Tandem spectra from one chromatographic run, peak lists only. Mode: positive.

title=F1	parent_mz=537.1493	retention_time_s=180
No.;m/z (Th);INTENSITY
1;371.1031;100
2;355.0700;81
3;281.0478;26
4;223.0636;26
5;266.9994;22
6;537.1534;12
7;207.0329;11
8;519.1519;10
9;73.0507;5
10;353.9479;4
11;445.1141;4
12;147.0629;3
13;297.0830;3
14;223.0855;3

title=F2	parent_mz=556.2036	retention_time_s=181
No.;m/z (Th);INTENSITY
1;373.0992;100
2;357.0685;73
3;371.1014;36
4;355.0710;25
5;372.1028;25
6;223.0637;24
7;356.0710;19
8;225.0610;18
9;281.0524;15
10;283.0501;15
11;539.1525;13
12;266.9996;13
13;268.9960;13
14;207.0324;9

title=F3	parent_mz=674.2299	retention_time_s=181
No.;m/z (Th);INTENSITY
1;616.1752;100
2;614.1813;46
3;674.2222;34
4;441.9856;9
5;635.9991;5
6;555.1631;4

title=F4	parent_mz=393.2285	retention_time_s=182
No.;m/z (Th);INTENSITY
1;149.0238;100
2;376.2575;57
3;195.0347;24
4;116.9674;19
5;167.0438;18
6;261.1449;15
7;232.9743;11
8;71.0899;8
9;272.9513;8
10;232.9851;7
11;199.1557;6
12;195.0464;6
13;115.0757;5
14;376.2845;4

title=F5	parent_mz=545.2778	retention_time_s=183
No.;m/z (Th);INTENSITY
1;435.1685;100
2;545.2820;34
3;229.0006;29
4;183.0413;23
5;379.1024;16
6;165.0313;6
7;131.0285;4
8;144.9448;3

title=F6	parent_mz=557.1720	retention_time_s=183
No.;m/z (Th);INTENSITY
1;374.1003;100
2;358.0674;50
3;357.0684;50
4;373.1011;42
5;372.1050;38
6;557.1749;36
7;356.0725;28
8;540.1514;25
9;371.0999;19
10;225.0600;18
11;223.0632;18
12;299.0821;17
13;224.0687;17
14;268.9944;16

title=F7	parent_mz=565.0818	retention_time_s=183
No.;m/z (Th);INTENSITY
1;371.0548;100
2;195.0358;24
3;329.0069;17
4;565.0820;8
5;310.9961;7
6;353.0425;4
7;116.9690;4
8;268.9495;3

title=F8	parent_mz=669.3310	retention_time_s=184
No.;m/z (Th);INTENSITY
1;669.3323;100
2;613.2708;30
3;313.1185;16
4;369.1855;12
5;181.0269;6
6;557.2109;5
7;283.1072;2
8;83.0555;2

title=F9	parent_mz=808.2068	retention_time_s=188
No.;m/z (Th);INTENSITY
1;808.2095;100
2;614.1797;86
3;616.1725;10
4;555.1604;4

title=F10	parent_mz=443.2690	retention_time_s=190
No.;m/z (Th);INTENSITY
1;309.2100;100
2;443.2682;84
3;323.2282;13
4;383.2458;12
5;327.2224;10

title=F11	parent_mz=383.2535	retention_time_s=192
No.;m/z (Th);INTENSITY
1;323.2254;100
2;383.2574;55
3;341.2387;14
4;309.2062;4
5;324.2235;4

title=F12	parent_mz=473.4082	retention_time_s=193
No.;m/z (Th);INTENSITY
1;473.4062;100
2;455.4002;33
3;430.3305;16
4;195.0334;12
5;189.1039;12
6;455.4243;9
7;237.0859;7
8;384.2490;4
9;430.3102;3
10;456.3478;1
11;309.2154;1
12;116.9662;1

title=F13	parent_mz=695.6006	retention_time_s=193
No.;m/z (Th);INTENSITY
1;351.3090;100
2;580.5370;51
3;695.5965;27
4;411.0328;18
5;309.2110;15
6;323.2257;7
7;654.5698;5
8;184.0750;4
9;487.3015;3
10;308.9327;3
11;429.0528;3
12;350.3080;2

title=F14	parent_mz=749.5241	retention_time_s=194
No.;m/z (Th);INTENSITY
1;749.5194;100
2;689.4941;81
3;465.2455;20
4;615.4587;18
5;689.5242;15
6;629.4834;12
7;437.2543;7
8;713.5667;6
9;463.9747;5
10;464.9614;4
11;391.2162;4
12;637.5517;3
13;731.5070;3
14;707.5074;3

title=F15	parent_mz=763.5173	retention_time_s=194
No.;m/z (Th);INTENSITY
1;763.5173;100
2;727.5417;27
3;309.2113;15
4;635.4946;15
5;653.5057;15
6;383.2462;10
7;401.2567;9
8;419.2251;9
9;327.2215;3
10;475.2891;2
11;579.4777;2
12;705.4675;1
13;690.4603;1
14;761.1143;1

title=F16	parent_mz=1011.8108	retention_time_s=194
No.;m/z (Th);INTENSITY
1;1011.8120;100
2;667.5184;92
3;727.5414;10
4;309.2112;5
5;653.4995;3
6;383.2456;2
7;635.4882;2

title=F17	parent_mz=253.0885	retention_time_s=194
No.;m/z (Th);INTENSITY
1;195.0361;100
2;116.9685;77
3;59.0642;43
4;253.0902;8
5;134.9787;6
6;152.9887;3
7;114.9539;3
8;88.9383;2

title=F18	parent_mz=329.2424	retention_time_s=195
No.;m/z (Th);INTENSITY
1;329.2430;100
2;232.9916;1
3;98.9827;1
4;116.9682;1

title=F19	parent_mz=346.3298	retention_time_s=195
No.;m/z (Th);INTENSITY
1;328.2930;100
2;254.2562;21
3;95.0897;9
4;302.0236;6
5;284.0313;6
6;253.2529;5
7;71.0867;5
8;123.1150;4
9;81.0775;4
10;236.2449;3
11;57.0743;3
12;112.1125;3
13;84.0952;3
14;138.1387;3

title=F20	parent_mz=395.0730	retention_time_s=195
No.;m/z (Th);INTENSITY
1;201.0454;100
2;395.0725;74
3;140.9871;11
4;219.0533;9
5;98.9405;6
6;201.1014;3

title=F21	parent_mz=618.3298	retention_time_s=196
No.;m/z (Th);INTENSITY
1;618.3316;100
2;517.2518;10
3;559.1688;6
4;506.1883;4
5;323.2244;1
6;559.1362;1

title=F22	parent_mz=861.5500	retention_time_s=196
No.;m/z (Th);INTENSITY
1;861.5500;100
2;503.2441;31
3;577.2718;29
4;801.4017;11
5;517.2657;7
6;517.1823;5
7;232.9819;4
8;649.1875;3
9;801.5053;2
10;184.0706;2
11;517.2385;1

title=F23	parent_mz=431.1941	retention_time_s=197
No.;m/z (Th);INTENSITY
1;237.0838;100
2;195.0368;71
3;161.0369;23
4;116.9682;22
5;134.9822;10
6;147.1175;6
7;179.0470;4
8;375.1111;4
9;225.0006;4
10;279.1185;4
11;129.0110;3
12;147.0235;3
13;195.0611;2
14;95.0911;2

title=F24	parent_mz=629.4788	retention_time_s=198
No.;m/z (Th);INTENSITY
1;629.4785;100
2;465.2749;5
3;195.0374;5
4;435.3517;5
5;457.2957;3
6;184.0705;2

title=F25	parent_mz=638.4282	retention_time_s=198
No.;m/z (Th);INTENSITY
1;638.4258;100
2;603.0826;84
3;527.0184;72
4;465.0125;34
5;59.0654;27
6;527.0038;23
7;621.0803;22
8;448.9711;21
9;543.0455;18
10;526.0137;18
11;526.0283;18
12;582.2371;17
13;464.9868;17
14;386.9537;15

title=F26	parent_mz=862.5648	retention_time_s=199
No.;m/z (Th);INTENSITY
1;862.5615;100
2;844.5370;14
3;184.0750;11
4;844.5857;3
5;802.4519;3
6;578.2961;2
7;802.4210;1
8;679.5041;1
9;238.7365;1
10;124.9975;1
11;802.4869;1

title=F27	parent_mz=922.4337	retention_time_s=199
No.;m/z (Th);INTENSITY
1;922.4219;100
2;638.1531;69
3;656.1714;19
4;638.1840;16
5;594.1466;13
6;636.1308;5
7;521.1398;2

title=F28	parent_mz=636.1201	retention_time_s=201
No.;m/z (Th);INTENSITY
1;525.0133;100
2;601.0896;94
3;441.9850;72
4;618.0064;70
5;541.0419;63
6;636.1239;37
7;446.9685;27
8;463.0092;26
9;451.0005;25
10;384.9515;17
11;464.9817;16
12;197.0765;14
13;339.8843;11
14;462.9913;11

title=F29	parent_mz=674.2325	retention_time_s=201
No.;m/z (Th);INTENSITY
1;616.1761;100
2;614.1807;55
3;674.2292;30
4;479.3939;6
5;441.9959;6
6;480.3947;4
7;557.1645;4
8;462.3840;3
9;614.2625;2
10;557.1880;2
11;479.9789;2

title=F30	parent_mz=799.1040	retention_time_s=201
No.;m/z (Th);INTENSITY
1;411.0466;100
2;217.0195;55
3;605.0761;47
4;781.0856;36
5;587.0565;29
6;799.0974;10
7;411.0855;5
8;587.0866;5
9;799.1136;4
10;605.0378;4
11;544.9993;4

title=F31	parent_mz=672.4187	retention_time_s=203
No.;m/z (Th);INTENSITY
1;478.3909;100
2;672.4220;51
3;460.3785;24
4;195.0358;22
5;442.3682;6
6;614.1888;3

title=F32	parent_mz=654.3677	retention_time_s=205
No.;m/z (Th);INTENSITY
1;637.3419;100
2;654.3698;16
3;581.2800;11
4;353.1894;7
5;525.2144;3

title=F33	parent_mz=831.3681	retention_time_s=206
No.;m/z (Th);INTENSITY
1;831.3746;100
2;195.0362;18
3;637.3470;14
4;116.9707;6
5;617.9930;6
6;619.0145;6
7;813.0496;5
8;581.2952;3
9;637.1926;3
10;637.3180;2
11;442.9895;2
12;618.9945;1
13;618.0079;1
14;581.2836;1

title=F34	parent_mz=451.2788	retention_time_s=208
No.;m/z (Th);INTENSITY
1;451.2772;100
2;390.9632;80
3;59.0632;50
4;195.0374;41
5;393.2307;13
6;390.9760;13
7;349.2338;12
8;327.0624;6
9;306.8782;6

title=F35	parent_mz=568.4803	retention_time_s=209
No.;m/z (Th);INTENSITY
1;568.4755;100
2;527.1711;30
3;465.2363;28
4;510.3204;15
5;551.4620;8
6;59.0622;5
7;116.9696;3

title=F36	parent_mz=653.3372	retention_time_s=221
No.;m/z (Th);INTENSITY
1;597.2200;100
2;369.1836;96
3;541.1560;75
4;653.3465;49
5;329.1002;27
6;447.1774;19
7;597.2628;18
8;181.0268;12
9;409.0706;12
10;447.1641;10
11;352.9997;9
12;485.0995;8
13;621.3126;7
14;485.0760;6

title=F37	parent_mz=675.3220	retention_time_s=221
No.;m/z (Th);INTENSITY
1;617.1746;100
2;675.3195;57
3;615.1813;46
4;616.1807;39
5;571.1951;32
6;615.2053;8
7;657.4109;7
8;544.1539;6
9;615.1605;5
10;407.1342;4
11;634.1756;3
12;558.1553;3

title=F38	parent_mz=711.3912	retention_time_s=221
No.;m/z (Th);INTENSITY
1;711.3868;100
2;59.0643;16
3;538.0267;8
4;135.0630;6
5;676.1420;5
6;615.1730;3
7;600.0401;3
8;197.0742;2
9;651.3270;2
10;136.0632;2
11;517.3485;2
12;709.1586;1
13;631.2820;1

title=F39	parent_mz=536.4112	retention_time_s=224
No.;m/z (Th);INTENSITY
1;536.4072;100
2;478.3900;37
3;460.3817;14
4;59.0633;12
5;519.1353;9
6;534.7245;7
7;442.3647;5
8;495.2345;5
9;495.2910;4
10;59.0877;3
11;73.0490;2
12;166.0629;2
13;240.1016;2
14;195.0324;2

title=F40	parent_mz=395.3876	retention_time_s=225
No.;m/z (Th);INTENSITY
1;395.3861;100
2;201.0461;89
3;195.0327;35
4;151.1487;29
5;294.0065;25
6;335.0498;19
7;293.0040;18
8;312.1692;17
9;233.9839;13
10;140.9877;12
11;95.0883;10
12;109.1045;10
13;232.9806;9
14;123.1149;9

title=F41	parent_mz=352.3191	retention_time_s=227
No.;m/z (Th);INTENSITY
1;352.3226;100
2;293.0041;95
3;306.3200;81
4;232.9836;64
5;310.9854;43
6;195.0375;36
7;146.8780;23
8;269.1564;22
9;148.8912;21
10;316.3065;19
11;334.3039;15
12;112.0781;11
13;293.1490;9
14;139.0133;6

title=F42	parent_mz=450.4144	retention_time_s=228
No.;m/z (Th);INTENSITY
1;347.3175;100
2;433.3943;38
3;341.0616;25
4;195.0363;16
5;349.2590;13
6;343.0731;12
7;256.1821;11
8;116.9688;10
9;409.0858;9
10;151.0982;9
11;167.0717;9
12;281.0483;7
13;60.0922;7
14;71.0857;6

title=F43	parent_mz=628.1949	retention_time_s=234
No.;m/z (Th);INTENSITY
1;371.1018;100
2;355.0705;99
3;628.1948;43
4;445.1200;32
5;223.0636;31
6;266.9993;23
7;281.0511;23
8;341.0182;22
9;429.0891;18
10;297.0826;11
11;207.0321;8
12;593.1572;8
13;611.1678;6
14;241.0745;4

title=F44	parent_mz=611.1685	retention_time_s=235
No.;m/z (Th);INTENSITY
1;355.0702;100
2;371.1009;79
3;223.0628;23
4;267.0001;22
5;445.1231;17
6;341.0204;14
7;429.0890;13
8;281.0501;13
9;593.1512;9
10;550.9588;7
11;207.0349;6
12;297.0800;6
13;577.1383;5
14;147.0656;3

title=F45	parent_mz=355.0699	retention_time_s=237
No.;m/z (Th);INTENSITY
1;355.0719;100
2;266.9976;56
3;250.9659;11
4;336.9205;8
5;73.0482;8
6;73.0580;3
7;190.9059;3
8;295.0202;3
9;277.0249;3
10;250.9463;2
11;267.0208;1

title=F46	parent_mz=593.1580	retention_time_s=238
No.;m/z (Th);INTENSITY
1;355.0710;100
2;266.9995;25
3;221.0866;18
4;281.0536;18
5;532.8367;16
6;355.0975;13
7;574.9636;11
8;400.9827;11
9;326.9567;10
10;147.0663;7
11;371.0938;7
12;207.0286;5
13;390.9713;4
14;73.0485;3

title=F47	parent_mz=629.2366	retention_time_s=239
No.;m/z (Th);INTENSITY
1;372.1021;100
2;356.0713;89
3;355.0704;59
4;371.1012;57
5;446.1220;36
6;223.0632;26
7;281.0508;20
8;266.9979;19
9;430.0911;18
10;224.0640;17
11;268.0002;17
12;282.0525;16
13;341.0179;14
14;342.0180;14

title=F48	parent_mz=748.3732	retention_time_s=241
No.;m/z (Th);INTENSITY
1;748.3758;100
2;542.2054;23
3;294.0881;8
4;486.1471;5
5;378.1869;4
6;238.0376;2
7;648.1741;2
8;184.0720;2
9;496.2381;1
10;135.0179;1
11;619.3230;1
12;184.0869;1

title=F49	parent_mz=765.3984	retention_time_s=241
No.;m/z (Th);INTENSITY
1;748.3650;100
2;765.3904;46
3;542.2127;23
4;486.1415;13
5;542.2315;11
6;542.1899;9
7;748.4000;8
8;745.9860;8
9;498.1574;7
10;294.0906;6
11;571.1865;5
12;748.4214;4
13;542.2413;3
14;378.1776;3

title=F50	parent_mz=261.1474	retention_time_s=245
No.;m/z (Th);INTENSITY
1;98.9765;100
2;201.0420;46
3;141.0136;39
4;159.0343;37
5;160.0352;27
6;140.0012;26
7;99.9807;25
8;220.0224;18
9;201.0204;13
10;98.9425;6
11;243.1422;5
12;178.0679;4

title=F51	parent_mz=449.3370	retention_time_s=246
No.;m/z (Th);INTENSITY
1;59.0646;100
2;196.0268;53
3;116.9688;36
4;232.9840;26
5;59.0724;18
6;195.0337;18
7;260.8156;7
8;59.0883;6

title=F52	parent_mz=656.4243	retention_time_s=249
No.;m/z (Th);INTENSITY
1;462.3936;100
2;195.0372;93
3;656.4205;64
4;444.3893;37
5;638.1702;16
6;116.9691;12
7;429.0950;8
8;166.0856;6
9;639.3149;5
10;151.0878;3
11;445.3837;3
12;427.3509;3

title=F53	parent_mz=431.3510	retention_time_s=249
No.;m/z (Th);INTENSITY
1;237.0834;100
2;195.0359;73
3;116.9667;20
4;431.3536;17
5;134.9792;7
6;167.0721;2

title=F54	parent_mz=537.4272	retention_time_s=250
No.;m/z (Th);INTENSITY
1;537.4236;100
2;59.0634;31
3;195.0392;10
4;116.9665;6

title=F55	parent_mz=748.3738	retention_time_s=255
No.;m/z (Th);INTENSITY
1;748.3760;100
2;542.2123;18
3;486.1444;8
4;294.0916;7
5;478.2268;6
6;219.1734;5
7;238.0303;5
8;220.1790;4
9;322.1198;4
10;353.1875;4
11;83.0523;3
12;486.1809;2
13;378.1827;2
14;731.4722;2

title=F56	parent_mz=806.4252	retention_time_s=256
No.;m/z (Th);INTENSITY
1;806.4275;100
2;744.1375;9
3;355.0693;5
4;195.0325;4
5;743.4449;4
6;184.0752;4
7;59.0633;3
8;775.1358;2
9;612.1941;2
10;184.0580;1
11;104.1135;1

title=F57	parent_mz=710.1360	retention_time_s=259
No.;m/z (Th);INTENSITY
1;599.0320;100
2;710.1343;51
3;537.0244;46
4;135.0614;34
5;197.0780;33
6;675.0865;28
7;615.0619;24
8;693.0974;21
9;587.0164;17
10;525.0253;14
11;463.0003;13
12;693.1397;11
13;675.1133;11
14;615.0872;10

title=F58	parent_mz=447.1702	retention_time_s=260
No.;m/z (Th);INTENSITY
1;447.1711;100
2;391.1048;14
3;253.0923;11
4;117.0101;9
5;195.0339;6
6;195.0475;6
7;259.0132;5
8;147.1207;3
9;147.0220;3
10;189.0318;2
11;57.0737;1
12;335.0397;1

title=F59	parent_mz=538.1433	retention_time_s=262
No.;m/z (Th);INTENSITY
1;223.0633;100
2;281.0516;75
3;207.0322;42
4;521.1198;34
5;538.1431;20
6;299.0595;16
7;503.1078;10
8;297.0825;9
9;225.0416;7
10;191.0014;4
11;326.9649;3
12;209.0186;2

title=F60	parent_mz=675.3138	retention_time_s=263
No.;m/z (Th);INTENSITY
1;675.3184;100
2;617.1839;28
3;615.1796;23
4;616.1882;7
5;614.1846;4
6;616.1682;3
7;442.9888;3
8;555.1456;3
9;498.1554;3
10;634.1636;3
11;557.1766;2
12;571.1783;2
13;469.1460;2
14;556.1740;1

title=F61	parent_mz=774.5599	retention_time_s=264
No.;m/z (Th);INTENSITY
1;774.5599;100
2;756.5537;72
3;184.0736;24
4;185.0769;2

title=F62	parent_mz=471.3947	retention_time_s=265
No.;m/z (Th);INTENSITY
1;471.3943;100
2;453.3785;57
3;187.0935;13
4;453.4148;7
5;188.0856;4
6;188.0996;4
7;411.0293;4

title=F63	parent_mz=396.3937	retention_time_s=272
No.;m/z (Th);INTENSITY
1;149.0239;100
2;59.0634;90
3;379.2086;25
4;249.0710;20
5;261.1481;15
6;101.0607;14
7;71.0929;8
8;195.0355;4
9;121.0304;3

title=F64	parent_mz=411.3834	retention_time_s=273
No.;m/z (Th);INTENSITY
1;217.0177;100
2;109.1021;77
3;411.3803;53
4;393.3687;19
5;127.1129;17
6;67.0583;8
7;81.0728;5
8;267.2660;5
9;57.0736;4
10;69.0824;3

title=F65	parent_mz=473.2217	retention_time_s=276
No.;m/z (Th);INTENSITY
1;417.1591;100
2;473.2209;52
3;147.0203;11
4;361.0968;9
5;165.0309;4
6;229.0016;4
7;305.0338;4
8;361.1930;4
9;147.1164;3
10;210.9924;3
11;417.2545;2

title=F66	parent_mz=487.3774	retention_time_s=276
No.;m/z (Th);INTENSITY
1;487.3721;100
2;445.3654;78
3;427.0068;72
4;324.9163;22
5;469.3716;19
6;427.0243;17
7;232.9775;14
8;165.0886;13
9;146.8757;12
10;445.0194;12
11;427.2579;9
12;427.3636;9
13;148.8901;7
14;195.0352;7

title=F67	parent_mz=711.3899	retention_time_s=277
No.;m/z (Th);INTENSITY
1;711.3998;100
2;651.1575;39
3;614.1099;39
4;538.0307;36
5;629.1534;27
6;651.2331;18
7;607.0165;17
8;369.3467;14
9;655.1357;14
10;694.1060;9
11;616.0617;9
12;59.0641;8
13;135.0624;4
14;195.0352;2

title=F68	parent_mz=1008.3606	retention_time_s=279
No.;m/z (Th);INTENSITY
1;1008.3663;100
2;952.2976;33
3;896.2381;29
4;948.3611;15
5;616.1879;12
6;814.1996;7
7;643.2913;6
8;195.0311;3
9;479.0796;3

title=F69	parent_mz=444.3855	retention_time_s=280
No.;m/z (Th);INTENSITY
1;444.3795;100
2;399.3535;12
3;180.1054;5

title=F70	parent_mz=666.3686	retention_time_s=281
No.;m/z (Th);INTENSITY
1;666.3685;100
2;621.3103;99
3;509.1853;13
4;565.2468;9
5;433.1542;4
6;453.1204;3
7;335.1773;2
8;279.1142;2
9;223.0517;2

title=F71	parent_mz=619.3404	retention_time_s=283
No.;m/z (Th);INTENSITY
1;509.1888;100
2;560.1623;59
3;239.0486;26
4;431.1357;23
5;453.1200;12

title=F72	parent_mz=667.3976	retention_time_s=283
No.;m/z (Th);INTENSITY
1;622.3129;100
2;510.1892;11
3;621.3114;8
4;566.2502;8
5;429.0869;6
6;509.1819;5
7;454.1246;4
8;341.0178;4

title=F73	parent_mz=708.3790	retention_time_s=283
No.;m/z (Th);INTENSITY
1;708.3808;100
2;621.3069;18
3;88.0784;9
4;433.0868;6
5;565.2612;6
6;435.0753;5
7;449.1182;5
8;374.0964;5
9;357.0693;4
10;375.0953;4
11;509.1840;4
12;268.9957;4
13;622.3320;3
14;359.0707;3

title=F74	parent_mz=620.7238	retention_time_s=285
No.;m/z (Th);INTENSITY
1;509.1862;100
2;565.2469;82
3;453.1249;28
4;335.1774;27
5;279.1146;16
6;271.2057;14
7;433.1598;14
8;223.0539;12
9;215.1418;8
10;602.4586;6
11;397.0565;5
12;241.1928;5
13;243.1721;5
14;507.5903;4

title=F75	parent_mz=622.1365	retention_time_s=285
No.;m/z (Th);INTENSITY
1;510.1892;100
2;566.2513;73
3;509.1853;49
4;454.1263;29
5;223.0521;24
6;565.2484;23
7;453.1218;22
8;279.1147;18
9;335.1773;16
10;336.1815;14
11;280.1186;12
12;272.2086;11
13;224.0555;11
14;434.1596;11

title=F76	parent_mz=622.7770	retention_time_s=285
No.;m/z (Th);INTENSITY
1;510.1890;100
2;566.2521;68
3;509.1856;35
4;454.1266;28
5;223.0517;27
6;453.1218;16
7;279.1151;15
8;336.1811;14
9;280.1186;13
10;224.0554;13
11;565.2487;11
12;272.2097;11
13;335.1779;10
14;434.1565;10

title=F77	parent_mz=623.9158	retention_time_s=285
No.;m/z (Th);INTENSITY
1;511.1906;100
2;567.2531;80
3;510.1865;38
4;223.0520;23
5;337.1783;19
6;454.1291;18
7;279.1183;17
8;280.1201;16
9;335.1738;14
10;224.0538;13
11;271.2120;13
12;435.1634;13
13;216.1445;11
14;336.1789;10

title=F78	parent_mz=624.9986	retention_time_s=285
No.;m/z (Th);INTENSITY
1;568.2512;100
2;565.2560;93
3;512.1913;76
4;511.1793;61
5;237.0725;26
6;568.2842;13
7;237.0826;13
8;225.0592;8

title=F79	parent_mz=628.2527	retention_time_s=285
No.;m/z (Th);INTENSITY
1;355.0654;100
2;445.1222;87
3;371.0992;80
4;355.0854;71
5;266.9937;34
6;371.1360;26
7;147.0623;8

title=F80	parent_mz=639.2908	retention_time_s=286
No.;m/z (Th);INTENSITY
1;622.3139;100
2;510.1892;25
3;566.2520;21
4;509.1849;10
5;621.3100;7
6;454.1259;6
7;565.2484;4
8;453.1246;4
9;223.0519;4
10;336.1804;4
11;335.1777;3
12;279.1145;3
13;280.1181;2
14;272.2091;2

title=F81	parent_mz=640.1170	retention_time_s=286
No.;m/z (Th);INTENSITY
1;622.3123;100
2;623.3163;94
3;510.1896;34
4;566.2483;21
5;511.1929;19
6;567.2515;10
7;509.1862;10
8;453.1223;8
9;454.1292;7
10;567.2723;5
11;223.0502;5
12;455.1280;4
13;279.1163;4
14;280.1203;4

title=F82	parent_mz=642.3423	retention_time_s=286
No.;m/z (Th);INTENSITY
1;625.3223;100
2;642.3510;23
3;569.2571;14
4;338.1957;11
5;513.1869;10
6;568.2460;7
7;568.2676;7
8;337.1899;7
9;457.1298;7
10;512.2026;6
11;624.3083;6
12;456.1326;5
13;624.3355;3
14;274.2102;3

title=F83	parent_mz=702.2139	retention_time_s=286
No.;m/z (Th);INTENSITY
1;355.0709;100
2;371.1017;98
3;702.2142;79
4;429.0898;75
5;445.1210;72
6;341.0184;47
7;281.0515;33
8;223.0637;27
9;667.1764;23
10;266.9996;22
11;297.0827;18
12;207.0325;8
13;519.1390;7
14;315.0930;6

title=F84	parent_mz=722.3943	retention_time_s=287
No.;m/z (Th);INTENSITY
1;621.3120;100
2;722.4020;84
3;355.0698;28
4;341.0180;24
5;281.0526;18
6;266.9995;17
7;207.0322;8
8;102.1299;8
9;565.2489;8
10;429.0916;7
11;509.1802;7
12;223.0632;6
13;627.0737;4
14;611.0590;4

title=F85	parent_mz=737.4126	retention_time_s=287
No.;m/z (Th);INTENSITY
1;719.2874;100
2;677.2789;14
3;117.0994;6
4;677.2619;4

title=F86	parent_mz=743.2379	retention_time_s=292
No.;m/z (Th);INTENSITY
1;743.2393;100
2;59.0641;16
3;726.0314;5
4;639.1649;5
5;59.0863;3

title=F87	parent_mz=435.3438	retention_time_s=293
No.;m/z (Th);INTENSITY
1;435.3482;100
2;195.0371;58
3;375.3235;39
4;352.1940;12
5;295.1881;5
6;116.9680;5
7;417.3384;5
8;127.0866;2

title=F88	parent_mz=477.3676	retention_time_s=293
No.;m/z (Th);INTENSITY
1;477.3728;100
2;59.0623;47
3;417.1416;45
4;59.0709;30
5;347.1382;18
6;195.0354;12
7;157.0139;6
8;460.3214;5
9;459.2325;5
10;417.3362;5

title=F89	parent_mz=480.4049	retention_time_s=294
No.;m/z (Th);INTENSITY
1;445.3665;100
2;463.3754;93
3;480.4001;50
4;403.3575;43
5;402.3429;22
6;385.3432;17
7;174.1507;11
8;417.3699;10
9;463.4144;10
10;337.3456;9
11;167.0690;7
12;427.3651;7
13;127.0396;6
14;97.1033;5

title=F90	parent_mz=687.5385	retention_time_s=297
No.;m/z (Th);INTENSITY
1;687.5428;100
2;184.0722;49
3;627.3121;10
4;195.0340;3
5;669.5391;2
6;645.3271;2
7;631.3361;2
8;124.9978;1
9;59.0667;1
10;627.4344;1

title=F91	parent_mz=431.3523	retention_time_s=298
No.;m/z (Th);INTENSITY
1;237.0835;100
2;195.0355;42
3;116.9676;28
4;431.3495;12
5;195.0512;8
6;361.2776;8
7;175.0771;5
8;152.9932;2

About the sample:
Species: Rattus norvegicus
Run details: material: plasma; method: QTOF positive mode
Study: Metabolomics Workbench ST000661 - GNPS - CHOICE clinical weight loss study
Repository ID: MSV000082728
